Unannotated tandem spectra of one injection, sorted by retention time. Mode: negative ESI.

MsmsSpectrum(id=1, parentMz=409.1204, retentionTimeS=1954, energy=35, peaks=[
    (129.002,54),
    (145.033,44),
    (161.004,22),
    (173.085,32),
    (180.977,105),
    (213.200,88),
    (256.131,114),
    (257.089,970),
    (275.180,999),
    (277.119,222),
    (279.191,92),
    (290.082,30),
    (291.082,131),
    (308.159,116),
    (309.097,868),
    (349.224,141),
    (361.224,23),
    (362.233,24),
    (390.319,115),
    (391.128,418)
])

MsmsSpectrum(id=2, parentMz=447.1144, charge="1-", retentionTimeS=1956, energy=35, peaks=[
    (134.031,30),
    (135.093,66),
    (151.043,198),
    (151.972,526),
    (153.006,110),
    (158.932,43),
    (160.976,210),
    (163.081,456),
    (175.215,64),
    (177.050,321),
    (178.959,276),
    (186.970,34),
    (192.939,72),
    (205.051,34),
    (207.044,259),
    (217.098,32),
    (219.169,91),
    (225.011,55),
    (236.993,103),
    (253.162,58),
    (271.069,506),
    (297.077,139),
    (313.180,63),
    (315.075,999),
    (357.113,30),
    (401.123,58),
    (403.291,210),
    (429.155,123)
])

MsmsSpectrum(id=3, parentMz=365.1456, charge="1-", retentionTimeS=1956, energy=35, peaks=[
    (112.988,23),
    (125.074,43),
    (160.955,170),
    (189.116,75),
    (191.017,20),
    (233.181,999),
    (293.123,58),
    (347.246,46)
])

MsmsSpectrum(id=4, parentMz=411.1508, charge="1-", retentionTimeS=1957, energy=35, peaks=[
    (137.012,76),
    (143.008,100),
    (144.857,109),
    (160.915,330),
    (162.977,65),
    (175.101,62),
    (181.129,137),
    (233.034,108),
    (235.071,226),
    (257.039,951),
    (257.969,261),
    (259.154,461),
    (275.077,996),
    (276.701,395),
    (278.070,311),
    (279.183,811),
    (280.976,74),
    (293.117,185),
    (310.317,150),
    (311.110,999),
    (349.661,94),
    (351.063,62),
    (365.295,943),
    (369.149,72),
    (377.310,265),
    (391.187,78),
    (392.429,208),
    (393.117,970)
])

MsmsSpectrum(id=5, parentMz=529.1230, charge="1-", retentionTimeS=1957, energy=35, peaks=[
    (164.813,60),
    (228.973,58),
    (267.059,148),
    (269.150,63),
    (273.185,98),
    (317.063,53),
    (339.259,91),
    (363.974,133),
    (365.099,52),
    (367.060,68),
    (379.447,102),
    (395.233,79),
    (407.056,195),
    (408.455,109),
    (411.476,118),
    (437.377,323),
    (443.100,188),
    (447.101,118),
    (454.950,117),
    (468.501,162),
    (469.196,400),
    (483.203,220),
    (485.110,999),
    (487.563,91),
    (493.198,192),
    (501.276,56),
    (510.383,86),
    (511.322,512)
])

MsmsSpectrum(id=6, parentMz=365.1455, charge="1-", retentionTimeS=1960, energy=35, peaks=[
    (125.096,36),
    (161.053,168),
    (189.111,34),
    (191.111,23),
    (233.059,999),
    (293.073,64),
    (347.322,27)
])

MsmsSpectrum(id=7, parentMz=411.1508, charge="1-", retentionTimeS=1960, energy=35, peaks=[
    (129.026,50),
    (160.906,102),
    (163.123,61),
    (181.006,54),
    (213.041,74),
    (233.248,46),
    (235.033,46),
    (257.123,609),
    (258.138,180),
    (259.066,178),
    (275.106,745),
    (277.247,458),
    (278.200,157),
    (279.205,360),
    (281.017,105),
    (293.049,101),
    (309.154,87),
    (310.385,254),
    (311.173,588),
    (321.210,36),
    (348.254,50),
    (349.213,60),
    (351.329,96),
    (352.714,61),
    (365.251,949),
    (367.329,67),
    (369.200,59),
    (392.796,999)
])

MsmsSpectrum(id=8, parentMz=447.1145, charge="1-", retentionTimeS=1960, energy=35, peaks=[
    (134.047,24),
    (135.118,37),
    (151.089,177),
    (151.925,460),
    (153.069,73),
    (160.977,190),
    (163.085,402),
    (175.186,29),
    (177.092,226),
    (179.054,221),
    (187.026,34),
    (193.139,60),
    (205.057,44),
    (207.139,262),
    (219.113,125),
    (225.215,49),
    (237.032,80),
    (253.158,27),
    (271.034,481),
    (295.061,51),
    (297.148,176),
    (313.207,69),
    (315.129,999),
    (347.096,38),
    (401.156,33),
    (402.196,170),
    (403.210,231),
    (429.231,80)
])

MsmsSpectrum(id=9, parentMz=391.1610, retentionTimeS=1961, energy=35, peaks=[
    (125.134,46),
    (137.118,36),
    (161.090,47),
    (213.113,23),
    (224.929,21),
    (232.890,20),
    (235.144,216),
    (243.284,50),
    (259.021,205),
    (268.833,23),
    (307.146,32),
    (311.161,41),
    (327.198,41),
    (331.335,107),
    (343.073,39),
    (345.177,999),
    (347.190,143),
    (355.357,20),
    (361.265,32),
    (370.989,26),
    (373.166,261)
])

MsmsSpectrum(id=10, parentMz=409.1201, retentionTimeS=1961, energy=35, peaks=[
    (129.058,27),
    (145.134,49),
    (161.069,30),
    (181.103,88),
    (213.128,59),
    (256.162,129),
    (257.064,800),
    (274.148,154),
    (275.074,999),
    (277.167,184),
    (279.170,88),
    (290.176,23),
    (291.130,119),
    (308.087,110),
    (309.108,732),
    (361.228,22),
    (362.155,23),
    (363.243,39),
    (390.272,89),
    (391.252,313)
])

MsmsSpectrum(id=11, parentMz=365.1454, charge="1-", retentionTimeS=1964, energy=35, peaks=[
    (113.044,20),
    (125.076,27),
    (158.933,21),
    (160.964,163),
    (189.151,33),
    (191.080,21),
    (233.141,999),
    (293.138,66)
])

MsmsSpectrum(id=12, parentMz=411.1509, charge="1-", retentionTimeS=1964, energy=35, peaks=[
    (146.120,21),
    (160.936,28),
    (257.124,66),
    (258.051,32),
    (275.108,98),
    (276.041,30),
    (277.203,44),
    (278.312,55),
    (279.214,125),
    (293.112,21),
    (310.149,39),
    (311.082,74),
    (365.174,999),
    (392.153,20),
    (393.212,61)
])

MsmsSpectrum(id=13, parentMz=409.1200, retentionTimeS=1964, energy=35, peaks=[
    (129.069,35),
    (145.090,48),
    (161.020,37),
    (181.005,91),
    (213.190,79),
    (256.197,109),
    (257.159,736),
    (274.195,119),
    (275.073,999),
    (277.135,228),
    (279.079,78),
    (291.159,86),
    (309.066,805),
    (361.194,69),
    (362.287,24),
    (363.130,20),
    (390.175,85),
    (391.230,374)
])

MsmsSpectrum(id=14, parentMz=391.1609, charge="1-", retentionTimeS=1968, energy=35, peaks=[
    (179.030,62),
    (275.055,25),
    (290.982,35),
    (305.262,35),
    (309.079,999),
    (347.167,692),
    (363.338,85),
    (375.255,54)
])

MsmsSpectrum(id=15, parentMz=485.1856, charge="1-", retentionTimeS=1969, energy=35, peaks=[
    (423.191,999),
    (424.238,26),
    (467.223,115)
])

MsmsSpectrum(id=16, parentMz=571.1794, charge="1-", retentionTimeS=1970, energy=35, peaks=[
    (205.011,999),
    (215.083,40),
    (255.061,44),
    (361.239,40),
    (363.331,39),
    (365.172,85),
    (379.291,75),
    (391.112,57),
    (395.329,279),
    (407.927,68),
    (409.253,334),
    (437.208,39),
    (449.215,67),
    (465.121,39),
    (473.405,35),
    (479.308,40),
    (483.233,51),
    (485.213,68),
    (495.120,37),
    (509.164,48),
    (511.163,59),
    (523.280,485),
    (525.020,312),
    (527.367,262),
    (537.316,36),
    (552.707,114),
    (553.397,105),
    (556.213,45)
])

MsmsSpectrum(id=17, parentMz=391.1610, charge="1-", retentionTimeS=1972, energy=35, peaks=[
    (178.976,102),
    (213.058,22),
    (255.090,22),
    (275.147,56),
    (291.065,75),
    (309.126,999),
    (347.232,801),
    (349.171,32),
    (363.207,92),
    (375.165,47)
])

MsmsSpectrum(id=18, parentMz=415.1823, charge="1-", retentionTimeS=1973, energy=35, peaks=[
    (119.054,46),
    (144.927,71),
    (188.992,999),
    (193.035,39),
    (207.207,59),
    (223.044,35),
    (235.006,724),
    (251.785,25),
    (253.139,825),
    (270.150,21),
    (271.211,38),
    (294.205,25),
    (314.267,26),
    (351.237,101),
    (356.886,20),
    (369.317,65),
    (371.247,64),
    (383.393,22),
    (397.286,73)
])

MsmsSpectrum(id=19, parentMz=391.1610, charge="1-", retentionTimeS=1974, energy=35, peaks=[
    (160.999,45),
    (162.036,70),
    (179.051,28),
    (238.224,47),
    (308.184,246),
    (344.986,91),
    (346.217,999),
    (348.043,26),
    (373.452,28),
    (374.396,23)
])

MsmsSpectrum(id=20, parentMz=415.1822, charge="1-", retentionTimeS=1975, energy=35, peaks=[
    (145.048,154),
    (189.043,999),
    (201.931,22),
    (209.145,46),
    (213.864,32),
    (235.080,641),
    (248.822,31),
    (253.142,580),
    (299.181,22),
    (325.301,24),
    (351.262,32),
    (371.127,36),
    (397.136,46),
    (400.060,52)
])

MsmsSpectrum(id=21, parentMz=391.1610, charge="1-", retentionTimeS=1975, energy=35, peaks=[
    (161.152,24),
    (178.973,179),
    (291.181,21),
    (309.114,501),
    (347.161,999),
    (363.267,21)
])

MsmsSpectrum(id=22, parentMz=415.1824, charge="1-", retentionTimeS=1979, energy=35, peaks=[
    (119.034,131),
    (145.172,116),
    (188.207,59),
    (189.025,999),
    (235.050,918),
    (250.238,21),
    (253.189,623),
    (350.707,34),
    (351.341,45),
    (355.244,34),
    (368.989,109),
    (387.316,25),
    (396.939,82),
    (399.046,22)
])

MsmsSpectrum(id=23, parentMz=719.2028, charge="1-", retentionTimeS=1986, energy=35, peaks=[
    (359.119,999),
    (675.182,93)
])

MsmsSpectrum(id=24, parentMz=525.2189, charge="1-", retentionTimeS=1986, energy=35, peaks=[
    (335.127,32),
    (343.106,25),
    (379.270,37),
    (409.262,29),
    (465.167,21),
    (479.204,999),
    (481.202,28),
    (495.167,30),
    (506.350,20),
    (507.271,178)
])

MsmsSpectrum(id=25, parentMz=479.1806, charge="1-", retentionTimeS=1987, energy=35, peaks=[
    (148.915,55),
    (156.981,24),
    (160.926,23),
    (173.049,41),
    (175.064,104),
    (191.043,33),
    (193.038,999),
    (235.042,336),
    (293.201,43),
    (317.263,22),
    (337.271,593),
    (347.291,51),
    (348.974,23),
    (355.181,98),
    (363.177,207),
    (409.124,96),
    (419.275,37),
    (433.187,102),
    (435.359,31),
    (461.202,212)
])

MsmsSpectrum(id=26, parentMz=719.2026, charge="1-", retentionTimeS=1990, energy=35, peaks=[
    (359.198,999),
    (675.171,65)
])

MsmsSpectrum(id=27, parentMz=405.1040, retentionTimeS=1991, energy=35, peaks=[
    (160.948,30),
    (168.201,28),
    (176.843,33),
    (223.202,42),
    (237.113,23),
    (240.954,150),
    (267.121,32),
    (313.070,25),
    (317.143,38),
    (345.204,999),
    (358.989,38),
    (361.262,26),
    (363.093,129),
    (387.286,131)
])

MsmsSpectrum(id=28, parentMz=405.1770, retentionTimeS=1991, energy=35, peaks=[
    (160.955,44),
    (225.149,52),
    (241.098,126),
    (267.148,30),
    (313.107,32),
    (345.044,999),
    (359.190,72),
    (363.134,200),
    (387.145,38)
])

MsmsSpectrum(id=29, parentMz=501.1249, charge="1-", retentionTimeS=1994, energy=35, peaks=[
    (163.027,999),
    (174.914,20),
    (325.114,68),
    (337.149,184),
    (439.209,68),
    (457.195,30),
    (483.243,134)
])

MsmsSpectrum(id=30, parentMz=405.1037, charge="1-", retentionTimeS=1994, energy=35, peaks=[
    (119.026,21),
    (132.983,34),
    (160.899,42),
    (167.118,47),
    (221.071,23),
    (225.168,62),
    (241.023,180),
    (242.965,29),
    (267.293,28),
    (270.993,20),
    (285.166,27),
    (313.344,26),
    (317.049,32),
    (341.275,31),
    (342.210,25),
    (343.344,60),
    (345.150,999),
    (359.208,149),
    (361.279,149),
    (363.306,135),
    (387.340,57)
])

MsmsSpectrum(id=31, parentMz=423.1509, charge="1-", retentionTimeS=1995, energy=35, peaks=[
    (128.879,27),
    (130.865,103),
    (138.930,35),
    (142.956,39),
    (149.083,50),
    (156.970,178),
    (160.979,85),
    (173.039,269),
    (174.969,540),
    (178.848,37),
    (191.040,64),
    (193.201,42),
    (214.927,95),
    (247.168,29),
    (261.086,54),
    (291.209,130),
    (293.117,94),
    (305.235,60),
    (325.240,102),
    (335.144,175),
    (337.099,48),
    (361.214,132),
    (363.095,649),
    (377.234,110),
    (378.069,24),
    (379.151,48),
    (387.223,94),
    (405.222,999)
])

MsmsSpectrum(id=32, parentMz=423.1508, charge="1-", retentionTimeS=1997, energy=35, peaks=[
    (128.929,43),
    (130.979,90),
    (143.086,30),
    (157.056,114),
    (160.905,109),
    (173.008,260),
    (175.056,396),
    (178.957,29),
    (191.072,75),
    (192.969,86),
    (215.059,49),
    (217.149,22),
    (249.182,23),
    (261.001,43),
    (291.242,153),
    (293.268,29),
    (305.213,48),
    (325.209,71),
    (335.183,127),
    (351.245,31),
    (361.273,120),
    (363.101,865),
    (377.197,65),
    (387.283,64),
    (405.253,999)
])

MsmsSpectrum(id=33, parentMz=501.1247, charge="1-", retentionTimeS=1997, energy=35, peaks=[
    (163.032,999),
    (175.034,39),
    (325.099,98),
    (337.178,150),
    (439.290,41),
    (457.149,36),
    (483.270,141)
])

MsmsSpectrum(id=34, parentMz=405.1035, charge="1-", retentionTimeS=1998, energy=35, peaks=[
    (149.038,29),
    (159.103,53),
    (160.990,171),
    (183.098,26),
    (223.959,84),
    (225.065,74),
    (232.778,53),
    (241.021,859),
    (243.144,33),
    (259.105,38),
    (289.272,55),
    (291.182,63),
    (294.138,44),
    (299.100,44),
    (301.046,109),
    (307.053,29),
    (316.256,36),
    (324.883,31),
    (333.187,40),
    (343.339,56),
    (345.203,999),
    (359.304,274),
    (361.338,486),
    (363.172,322),
    (375.197,42),
    (377.275,40),
    (386.191,29),
    (387.278,429)
])

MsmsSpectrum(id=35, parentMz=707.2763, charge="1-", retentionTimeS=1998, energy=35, peaks=[
    (197.018,42),
    (359.055,999),
    (360.147,29)
])

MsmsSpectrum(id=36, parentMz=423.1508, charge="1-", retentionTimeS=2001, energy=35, peaks=[
    (129.039,31),
    (130.964,91),
    (143.096,57),
    (156.936,170),
    (160.811,24),
    (173.102,236),
    (174.972,329),
    (179.076,71),
    (180.990,38),
    (191.109,83),
    (193.106,80),
    (214.881,62),
    (235.038,45),
    (291.196,127),
    (303.358,75),
    (305.250,103),
    (325.067,26),
    (335.236,53),
    (337.083,48),
    (346.920,25),
    (361.230,75),
    (363.175,578),
    (377.281,30),
    (379.184,25),
    (387.252,102),
    (405.230,999)
])

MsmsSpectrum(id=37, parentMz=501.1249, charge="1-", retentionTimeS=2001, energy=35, peaks=[
    (162.996,999),
    (175.039,36),
    (325.153,93),
    (337.213,160),
    (339.140,23),
    (439.262,46),
    (455.243,27),
    (457.269,40),
    (483.134,115)
])

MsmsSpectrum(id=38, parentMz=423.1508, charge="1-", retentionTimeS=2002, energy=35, peaks=[
    (129.063,44),
    (130.962,83),
    (143.049,33),
    (148.816,24),
    (156.958,222),
    (160.884,36),
    (173.039,295),
    (174.088,26),
    (175.042,411),
    (178.973,42),
    (190.947,75),
    (193.139,71),
    (214.943,79),
    (235.136,34),
    (287.146,21),
    (291.199,83),
    (293.022,21),
    (305.260,112),
    (335.176,74),
    (337.186,30),
    (347.175,24),
    (361.126,83),
    (363.158,598),
    (364.125,56),
    (387.194,68),
    (405.190,999),
    (406.217,132)
])

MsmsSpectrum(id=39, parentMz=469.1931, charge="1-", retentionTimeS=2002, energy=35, peaks=[
    (142.888,43),
    (157.027,108),
    (158.995,39),
    (161.052,160),
    (175.005,270),
    (292.158,43),
    (293.228,604),
    (297.265,148),
    (307.306,53),
    (337.101,446),
    (348.139,54),
    (351.281,52),
    (361.986,50),
    (363.436,45),
    (381.111,33),
    (389.286,99),
    (394.091,28),
    (397.267,87),
    (407.349,34),
    (408.748,29),
    (409.387,613),
    (423.155,976),
    (424.165,40),
    (425.252,121),
    (433.271,95),
    (439.441,32),
    (449.660,26),
    (451.282,999)
])

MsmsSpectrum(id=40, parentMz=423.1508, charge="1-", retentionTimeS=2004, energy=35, peaks=[
    (129.037,41),
    (130.841,70),
    (142.954,43),
    (148.931,29),
    (156.927,173),
    (160.969,37),
    (173.044,278),
    (175.037,430),
    (179.081,34),
    (190.963,72),
    (192.957,77),
    (214.923,89),
    (235.033,41),
    (287.088,21),
    (291.200,40),
    (305.186,86),
    (335.220,48),
    (337.183,36),
    (361.231,108),
    (363.093,615),
    (364.116,87),
    (387.294,77),
    (405.222,999),
    (406.274,114)
])

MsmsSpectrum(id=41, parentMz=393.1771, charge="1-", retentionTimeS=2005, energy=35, peaks=[
    (143.049,25),
    (151.154,35),
    (246.850,33),
    (272.195,21),
    (291.124,23),
    (300.009,65),
    (303.026,53),
    (313.308,24),
    (316.933,29),
    (329.325,56),
    (331.295,55),
    (333.330,23),
    (345.352,334),
    (347.147,999),
    (348.165,150),
    (349.368,21),
    (351.258,27),
    (363.176,102),
    (375.258,157)
])

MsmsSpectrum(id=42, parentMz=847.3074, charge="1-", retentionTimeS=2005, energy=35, peaks=[
    (340.995,32),
    (423.331,999),
    (447.178,23),
    (449.177,31),
    (497.198,34),
    (500.990,27),
    (595.235,29),
    (667.168,24),
    (743.379,29),
    (759.091,47),
    (803.403,29),
    (829.313,63)
])

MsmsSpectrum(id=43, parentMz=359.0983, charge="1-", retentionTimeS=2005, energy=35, peaks=[
    (179.186,42),
    (182.037,42),
    (197.125,999),
    (243.239,22),
    (287.116,27),
    (327.224,320)
])

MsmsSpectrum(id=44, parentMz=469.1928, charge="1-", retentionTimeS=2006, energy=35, peaks=[
    (137.086,37),
    (157.031,226),
    (158.955,126),
    (160.999,398),
    (163.006,47),
    (171.168,64),
    (174.926,390),
    (191.077,43),
    (292.063,57),
    (293.214,978),
    (297.119,219),
    (307.214,58),
    (337.163,567),
    (339.140,42),
    (345.260,35),
    (351.206,259),
    (379.340,65),
    (381.116,214),
    (383.161,75),
    (389.322,207),
    (393.213,36),
    (407.044,110),
    (407.673,39),
    (409.271,999),
    (423.267,464),
    (425.282,144),
    (433.285,202),
    (451.217,960)
])

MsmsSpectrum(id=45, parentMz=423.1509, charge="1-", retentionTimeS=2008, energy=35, peaks=[
    (129.037,63),
    (130.920,84),
    (143.075,48),
    (148.906,26),
    (157.008,213),
    (160.929,39),
    (173.053,296),
    (174.180,41),
    (175.022,476),
    (176.096,39),
    (179.045,23),
    (191.000,109),
    (193.095,52),
    (214.918,108),
    (215.981,25),
    (235.137,22),
    (287.059,26),
    (305.180,94),
    (317.263,36),
    (335.095,20),
    (337.145,34),
    (347.093,24),
    (361.239,90),
    (363.091,682),
    (364.209,108),
    (387.239,74),
    (405.197,999),
    (406.215,232)
])

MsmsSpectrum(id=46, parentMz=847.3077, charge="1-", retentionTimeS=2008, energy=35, peaks=[
    (423.151,999),
    (535.062,21),
    (684.877,61),
    (693.273,25),
    (785.055,38),
    (801.259,28),
    (803.403,23),
    (810.784,34),
    (829.439,37)
])

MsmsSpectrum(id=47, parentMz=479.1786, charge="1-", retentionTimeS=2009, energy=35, peaks=[
    (148.974,63),
    (156.933,35),
    (161.039,55),
    (172.943,53),
    (175.109,127),
    (179.128,21),
    (190.965,42),
    (192.997,999),
    (217.026,36),
    (233.107,27),
    (235.130,489),
    (275.182,20),
    (289.152,34),
    (293.193,38),
    (299.122,27),
    (317.249,32),
    (337.129,431),
    (346.103,25),
    (347.138,222),
    (355.197,36),
    (361.413,21),
    (363.178,326),
    (419.105,74),
    (433.242,60),
    (461.323,262)
])

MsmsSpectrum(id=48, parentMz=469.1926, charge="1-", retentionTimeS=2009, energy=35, peaks=[
    (156.925,137),
    (158.920,88),
    (160.945,238),
    (175.077,394),
    (275.121,39),
    (289.103,33),
    (292.682,180),
    (293.304,999),
    (297.152,90),
    (333.159,42),
    (337.310,349),
    (338.156,34),
    (351.145,68),
    (353.337,45),
    (381.144,56),
    (389.289,150),
    (393.237,37),
    (394.256,38),
    (408.694,111),
    (409.365,780),
    (422.445,96),
    (423.349,380),
    (425.129,181),
    (432.424,56),
    (433.212,186),
    (450.297,158),
    (451.161,880),
    (451.847,35)
])

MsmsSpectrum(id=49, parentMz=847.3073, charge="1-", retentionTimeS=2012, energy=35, peaks=[
    (363.244,30),
    (390.107,62),
    (423.261,999),
    (579.574,23),
    (581.146,25),
    (602.207,22),
    (685.448,23),
    (709.507,32),
    (715.474,44),
    (741.397,33),
    (787.237,25),
    (803.408,53),
    (825.387,81),
    (828.785,37)
])

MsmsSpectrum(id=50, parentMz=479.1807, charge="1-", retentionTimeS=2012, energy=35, peaks=[
    (142.947,30),
    (148.962,68),
    (157.081,24),
    (161.096,68),
    (173.116,82),
    (175.030,121),
    (178.834,67),
    (190.980,109),
    (193.015,999),
    (220.790,38),
    (233.150,41),
    (235.105,476),
    (267.314,21),
    (293.084,149),
    (317.232,35),
    (337.201,575),
    (347.257,428),
    (355.094,53),
    (363.187,441),
    (419.139,100),
    (433.330,84),
    (435.426,26),
    (461.255,201)
])

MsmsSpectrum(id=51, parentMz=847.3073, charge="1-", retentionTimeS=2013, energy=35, peaks=[
    (349.302,100),
    (367.029,118),
    (376.825,58),
    (423.282,958),
    (424.284,999),
    (430.450,123),
    (434.388,77),
    (440.455,40),
    (445.015,128),
    (460.066,182),
    (476.910,54),
    (511.424,113),
    (521.201,77),
    (538.063,181),
    (554.014,93),
    (564.060,109),
    (604.039,86),
    (668.197,186),
    (757.374,72),
    (762.249,153),
    (770.240,91),
    (786.297,86),
    (800.625,54),
    (814.312,246),
    (830.043,76)
])

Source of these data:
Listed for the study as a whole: Petroselinum crispum, blank sample
MS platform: LTQ-FT (Thermo Fisher Scientific)
This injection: organism: Petroselinum crispum; treatment: greenhouse grown, 15N labeled; cultivar: Paramount; tissue: shoot
Study: LC-MS analysis of parsley
